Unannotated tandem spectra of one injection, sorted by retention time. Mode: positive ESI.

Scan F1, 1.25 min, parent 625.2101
#mz	norm. int.
393.970	3
413.977	2
455.988	2
475.993	3
477.990	5
540.006	13
541.009	2
558.017	5
622.029	100
623.032	25
625.209	3

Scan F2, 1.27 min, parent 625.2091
#mz	norm. int.
393.970	3
455.988	3
475.994	3
477.989	5
540.005	12
541.007	2
558.016	5
622.029	100
623.032	25

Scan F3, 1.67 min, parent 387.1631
#mz	norm. int.
117.032	4
140.071	4
145.029	43
146.030	5
149.060	9
167.072	7
177.055	68
178.057	7
179.059	3
207.065	3
209.084	3
239.083	3
387.162	100

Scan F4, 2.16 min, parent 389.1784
#mz	norm. int.
163.111	5
225.109	29
226.115	6
387.164	5
389.177	100

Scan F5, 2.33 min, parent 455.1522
#mz	norm. int.
139.040	7
291.085	17
453.136	9
455.153	100

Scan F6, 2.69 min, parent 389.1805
#mz	norm. int.
120.081	5
387.167	13
389.180	100

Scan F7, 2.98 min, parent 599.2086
#mz	norm. int.
116.035	2
130.066	100
131.069	10
134.045	36
144.082	2
172.076	41
173.080	5
176.071	2
245.093	3
273.087	14
274.096	2
291.098	90
292.104	15
315.098	2
333.109	20
334.112	4

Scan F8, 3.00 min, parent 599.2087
#mz	norm. int.
85.030	3
130.066	100
131.069	12
134.046	37
144.079	3
172.077	43
173.079	5
176.073	2
245.093	4
273.088	13
274.099	3
287.055	4
288.061	4
291.098	77
292.105	15
333.109	18
334.113	3

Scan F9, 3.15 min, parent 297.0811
#mz	norm. int.
98.976	100
116.986	26
131.049	21
137.059	26
158.996	38
161.060	22
175.079	14
177.006	13
207.081	15
234.068	16
235.074	17
237.091	25
253.084	16
263.070	15
265.084	38
266.091	20
267.102	16
295.097	36

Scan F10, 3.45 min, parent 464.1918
#mz	norm. int.
70.067	11
131.050	21
156.049	52
171.113	13
173.074	28
180.076	11
181.098	16
187.124	18
199.108	15
201.071	24
215.118	100
216.122	16
243.113	22
257.141	40
260.141	45
261.143	11
280.169	14
302.163	34

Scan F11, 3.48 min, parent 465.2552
#mz	norm. int.
70.068	10
131.051	10
156.048	51
171.116	11
173.075	23
173.128	8
181.098	15
187.124	22
199.107	16
201.070	21
215.118	100
216.121	11
243.113	31
257.138	28
260.139	54
280.167	15
298.119	10
302.162	25

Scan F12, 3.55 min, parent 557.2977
#mz	norm. int.
70.067	25
141.103	56
153.066	69
169.098	53
173.075	38
181.097	26
201.070	47
258.124	100
272.106	25
276.135	85
296.161	27
298.176	29
318.157	95
352.143	26
395.230	27
421.748	92
422.249	49
525.340	55

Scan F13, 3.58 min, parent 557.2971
#mz	norm. int.
141.103	49
153.067	36
169.098	50
173.075	35
201.070	50
215.119	61
258.125	60
260.139	51
272.105	29
276.134	48
298.176	25
302.162	32
318.156	55
395.229	29
421.747	100
422.250	62
525.341	32
541.334	25

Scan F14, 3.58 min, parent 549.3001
#mz	norm. int.
133.065	16
141.102	35
161.060	55
169.098	28
173.075	26
191.071	24
201.069	29
215.118	98
216.122	15
243.113	34
257.140	33
260.139	100
296.161	16
298.177	15
302.161	52
413.751	65
414.253	29
525.341	31

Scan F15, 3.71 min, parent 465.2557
#mz	norm. int.
70.067	9
138.066	9
156.048	62
171.113	9
173.074	29
181.098	15
187.123	21
199.109	11
201.070	19
215.118	100
216.121	13
243.114	23
257.140	28
260.140	51
261.144	9
280.166	12
298.178	15
302.161	31

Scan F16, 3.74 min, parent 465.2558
#mz	norm. int.
70.067	11
110.072	8
156.048	59
173.074	27
181.098	14
187.124	23
199.108	14
201.070	17
215.119	100
216.123	12
225.077	15
243.113	13
257.142	30
260.140	37
261.141	8
280.167	15
298.174	9
302.163	27

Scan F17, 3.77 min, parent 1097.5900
#mz	norm. int.
215.119	1
260.140	3
302.162	3
525.341	4
526.344	1
549.300	3
549.801	2
550.300	1
666.328	2
779.414	2
796.438	9
797.442	4
798.439	1
933.496	4
934.498	2
1080.566	2
1081.571	1
1097.590	100

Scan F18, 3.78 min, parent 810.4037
#mz	norm. int.
141.102	11
169.098	13
215.119	7
260.140	28
272.107	10
302.162	17
319.190	15
413.751	59
414.252	32
414.753	10
513.781	17
514.282	10
525.341	12
549.300	100
549.802	66
550.303	22
550.804	7
729.442	10

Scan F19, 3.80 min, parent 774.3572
#mz	norm. int.
141.103	16
169.098	17
201.070	11
215.119	12
260.140	40
272.107	16
302.162	20
319.188	16
413.752	80
414.253	41
414.754	11
513.782	17
514.283	12
525.340	17
549.300	100
549.802	67
550.302	25
729.441	14

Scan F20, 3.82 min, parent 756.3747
#mz	norm. int.
141.103	17
169.098	19
201.069	12
215.119	12
260.139	40
272.108	15
302.163	23
319.189	19
336.150	14
413.752	85
414.253	42
513.782	18
514.284	12
525.341	20
549.300	100
549.802	57
550.302	26
729.439	16

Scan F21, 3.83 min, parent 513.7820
#mz	norm. int.
151.040	32
171.114	10
173.077	20
181.091	9
215.118	37
239.056	100
243.112	10
257.142	18
260.142	26
280.162	10
285.141	9
298.177	11
302.161	21
310.093	11
336.149	14
365.227	12
413.754	14
479.253	9

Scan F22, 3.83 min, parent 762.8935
#mz	norm. int.
141.103	31
169.098	21
201.070	17
215.119	12
260.139	38
272.109	19
302.162	31
319.190	19
336.149	22
413.751	100
414.251	43
414.756	13
513.782	20
525.340	29
549.303	96
549.802	64
550.303	33
729.441	15

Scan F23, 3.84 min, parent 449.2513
#mz	norm. int.
110.072	15
120.082	4
138.067	6
156.077	4
167.093	4
184.120	4
187.123	25
215.118	53
216.121	8
261.124	100
262.127	16
267.146	3
286.048	14
287.055	12
302.183	6
303.146	37
304.147	6
449.252	21

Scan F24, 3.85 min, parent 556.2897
#mz	norm. int.
141.102	36
153.054	62
167.071	43
169.098	46
173.076	39
199.108	27
201.070	41
231.112	39
257.093	100
274.118	76
311.093	73
312.096	25
316.141	60
343.119	54
395.229	32
420.741	45
421.748	33
525.337	48

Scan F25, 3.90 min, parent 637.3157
#mz	norm. int.
202.071	77
215.119	52
220.083	66
243.114	19
257.139	25
260.140	100
261.145	12
281.113	24
302.162	44
319.188	16
350.117	11
395.229	15
413.750	40
414.255	12
508.316	14
525.341	39
588.306	14
637.317	28

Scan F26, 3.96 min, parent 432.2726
#mz	norm. int.
110.072	9
127.041	4
138.067	6
181.134	7
187.124	20
215.119	100
216.120	12
223.155	4
243.113	23
251.151	6
257.140	36
258.144	6
260.140	33
261.142	4
285.136	10
302.163	20
347.184	4
432.273	14

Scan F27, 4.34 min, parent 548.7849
#mz	norm. int.
137.060	20
140.071	26
145.030	19
168.066	17
177.054	80
187.125	15
215.119	100
216.121	15
243.112	35
257.140	33
260.140	96
278.152	29
296.161	21
302.163	36
319.189	14
385.094	17
413.754	29
525.340	18

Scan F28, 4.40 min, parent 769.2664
#mz	norm. int.
137.057	2
177.054	5
201.038	2
203.054	6
205.087	5
343.112	2
351.113	2
357.136	4
361.094	5
367.145	2
381.120	3
397.156	3
410.139	5
411.143	2
574.208	3
607.216	3
767.250	6
769.268	100

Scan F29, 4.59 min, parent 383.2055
#mz	norm. int.
110.070	5
135.118	5
137.059	5
147.115	5
203.054	6
383.205	100

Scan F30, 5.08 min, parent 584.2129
#mz	norm. int.
147.044	8
151.039	4
151.075	4
167.034	15
177.056	3
179.073	4
255.065	14
283.059	5
297.076	3
300.070	6
315.086	13
323.089	4
327.123	4
343.082	100
344.085	20
345.092	13
473.124	5
558.016	5

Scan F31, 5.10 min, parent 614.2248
#mz	norm. int.
149.061	20
153.089	8
167.035	12
167.071	10
177.054	23
181.087	16
182.092	12
191.070	8
192.077	7
209.081	50
210.088	30
255.065	9
283.057	8
313.072	8
315.091	6
343.082	100
344.086	29
345.096	22

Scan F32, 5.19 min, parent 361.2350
#mz	norm. int.
179.106	5
291.196	6
361.236	100

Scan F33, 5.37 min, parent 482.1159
#mz	norm. int.
117.035	9
119.051	9
145.029	28
146.033	6
147.045	100
148.048	13
149.061	7
158.998	6
177.055	68
233.014	6
251.025	6
269.032	9
281.032	6
287.042	15
293.036	8
311.045	8
329.038	6
419.064	6

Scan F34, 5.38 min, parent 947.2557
#mz	norm. int.
147.043	5
177.055	12
178.060	3
291.087	2
303.086	2
343.078	9
344.078	2
393.117	3
433.115	7
482.119	4
516.158	2
537.136	9
538.143	3
555.147	3
556.156	2
571.103	2
944.243	2
947.256	100

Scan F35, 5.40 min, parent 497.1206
#mz	norm. int.
117.034	3
145.029	38
146.035	4
149.060	5
177.056	100
178.058	9
251.026	4
265.039	3
269.032	7
287.045	15
293.037	7
301.212	4
311.049	8
329.059	7
339.038	5
395.060	5
419.067	3
461.074	4

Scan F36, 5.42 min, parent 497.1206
#mz	norm. int.
117.034	13
145.029	42
149.060	12
152.987	5
167.016	6
177.055	100
178.062	6
251.022	6
287.043	14
293.037	5
301.216	8
311.040	9
395.069	10
495.291	6

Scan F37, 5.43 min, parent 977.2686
#mz	norm. int.
177.055	17
178.058	5
303.082	3
343.080	10
344.080	3
463.124	14
464.129	3
537.138	13
538.142	4
977.264	100

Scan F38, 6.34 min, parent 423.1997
#mz	norm. int.
423.199	100

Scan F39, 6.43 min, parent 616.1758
#mz	norm. int.
123.117	4
265.006	8
283.019	100
284.023	4
331.954	4
337.274	77
338.284	11
393.974	4
415.968	6
455.995	6
475.992	8
477.989	10
540.005	17
557.164	25
558.015	8
558.160	7
614.181	6
616.176	82

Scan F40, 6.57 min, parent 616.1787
#mz	norm. int.
265.008	7
283.019	25
337.273	29
338.280	5
357.050	6
393.975	7
439.220	11
457.238	10
475.991	10
477.985	9
525.355	5
540.007	14
555.161	4
557.162	34
558.018	10
558.168	8
614.186	6
616.177	100

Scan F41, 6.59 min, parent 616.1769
#mz	norm. int.
337.259	4
393.973	5
413.978	4
415.975	6
455.993	5
475.996	6
477.989	6
525.354	6
540.010	28
557.163	27
558.013	7
558.168	9
614.187	8
616.176	100

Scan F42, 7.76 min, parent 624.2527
#mz	norm. int.
393.971	2
455.988	2
475.995	3
477.990	5
540.006	11
558.017	4
622.029	100

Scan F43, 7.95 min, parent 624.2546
#mz	norm. int.
393.971	2
477.989	4
540.007	10
545.221	3
558.017	3
605.240	4
622.030	100
624.253	2

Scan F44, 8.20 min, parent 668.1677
#mz	norm. int.
480.136	8
508.128	3
510.135	3
534.118	2
535.126	2
536.122	2
551.147	4
552.158	3
554.154	2
580.152	8
581.159	3
582.145	5
608.148	100
609.150	40
610.148	48
611.152	13
668.170	4

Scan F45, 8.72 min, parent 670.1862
#mz	norm. int.
520.132	16
521.136	14
522.135	8
547.121	8
548.124	5
549.115	14
564.171	9
574.134	6
592.156	100
593.154	45
594.153	51
595.158	12
620.148	9
621.148	5
652.171	38
653.180	21
654.177	20
655.178	8

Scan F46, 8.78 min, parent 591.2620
#mz	norm. int.
460.225	12
461.231	18
472.220	6
505.227	10
529.224	10
530.220	6
531.247	7
532.247	14
533.255	88
534.257	38
535.257	5
564.241	7
565.264	6
587.545	6
588.552	30
589.243	60
589.550	6
591.262	100

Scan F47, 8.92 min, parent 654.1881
#mz	norm. int.
494.152	9
495.160	3
496.156	6
520.132	7
521.139	6
522.141	6
523.136	3
594.169	100
595.173	40
596.168	47
597.170	12
651.082	2
654.187	6

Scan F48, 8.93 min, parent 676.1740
#mz	norm. int.
184.074	56
185.074	3
600.154	100
601.159	44
602.155	45
603.159	15
604.152	2
616.149	4
617.163	3
618.157	3
644.145	10
645.142	6
646.145	9
676.174	21

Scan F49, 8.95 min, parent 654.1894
#mz	norm. int.
494.152	13
495.158	5
496.153	6
520.131	6
521.140	6
522.138	7
523.144	4
524.147	2
594.169	100
595.172	37
596.169	43
597.171	13
654.190	5

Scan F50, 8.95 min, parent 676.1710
#mz	norm. int.
184.074	58
185.079	5
600.157	100
601.161	42
602.157	51
603.162	14
616.150	6
618.150	2
644.148	13
645.148	5
646.144	7
676.174	22

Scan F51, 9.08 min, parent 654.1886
#mz	norm. int.
494.162	13
495.145	4
496.156	7
497.155	4
520.132	13
521.137	5
522.141	5
523.138	7
524.155	3
594.099	3
594.167	100
595.172	40
596.169	42
597.173	15
654.191	7

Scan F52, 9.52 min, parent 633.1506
#mz	norm. int.
223.064	8
224.069	4
225.052	5
283.052	3
285.014	5
287.006	4
299.063	7
300.058	3
301.059	6
355.072	9
355.290	2
356.073	6
357.069	18
358.070	6
359.033	3
361.028	3
373.102	2
633.151	100

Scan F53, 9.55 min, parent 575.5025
#mz	norm. int.
81.072	6
83.085	4
85.103	4
93.071	4
95.086	13
107.085	5
109.104	9
121.101	6
135.117	6
137.129	5
239.236	9
263.238	10
575.503	100

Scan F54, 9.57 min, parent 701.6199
#mz	norm. int.
105.070	3
117.070	2
125.000	2
131.087	3
184.074	100
185.077	5
355.300	7
356.303	3
367.302	2
384.327	74
385.330	23
386.333	3
401.354	32
402.358	10
600.507	3
665.598	24
666.599	14
667.603	3

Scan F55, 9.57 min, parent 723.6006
#mz	norm. int.
600.503	1
721.586	1
723.601	100

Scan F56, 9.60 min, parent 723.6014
#mz	norm. int.
184.073	3
542.495	3
543.500	2
579.527	1
600.503	3
622.490	1
666.484	2
667.486	1
720.466	2
723.602	100

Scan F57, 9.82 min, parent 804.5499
#mz	norm. int.
86.097	7
146.983	69
184.074	65
185.078	5
284.000	7
465.241	8
502.327	5
524.311	5
599.502	19
600.505	11
621.486	71
622.491	30
623.490	7
633.509	10
745.475	50
746.478	20
747.481	9
804.549	100

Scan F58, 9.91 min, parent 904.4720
#mz	norm. int.
184.074	7
303.988	6
305.981	100
306.982	10
307.983	6
599.496	4
603.536	32
604.538	12
605.539	3
633.516	6
634.511	4
738.509	4
822.570	4
902.728	3
904.477	57

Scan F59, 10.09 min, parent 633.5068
#mz	norm. int.
99.081	2
109.103	3
211.203	4
355.284	8
356.288	3
377.270	5
383.316	8
405.303	2
411.348	5
412.349	2
434.338	2
495.442	8
496.446	5
517.422	5
523.473	2
633.505	100

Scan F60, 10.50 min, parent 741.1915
#mz	norm. int.
147.066	11
149.045	30
167.055	21
184.074	13
225.046	11
239.096	20
262.254	35
281.049	20
299.063	44
300.066	11
341.019	11
344.978	12
355.071	14
359.027	40
415.035	12
601.520	100
602.520	35
603.526	10

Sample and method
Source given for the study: food metagenome
MS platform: maXis
This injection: method: C18 reverse phase UHPLC, ESI positive, Bruker maXis impact HD; setting: solid material, frozen; extract: ethanol-water (19:1); material: Fruit_or_vegetable_smoothie_mixtures_NFS; food category: food_source_plant
Project: GFOP - Food - Beverage - Data set 1
Keywords: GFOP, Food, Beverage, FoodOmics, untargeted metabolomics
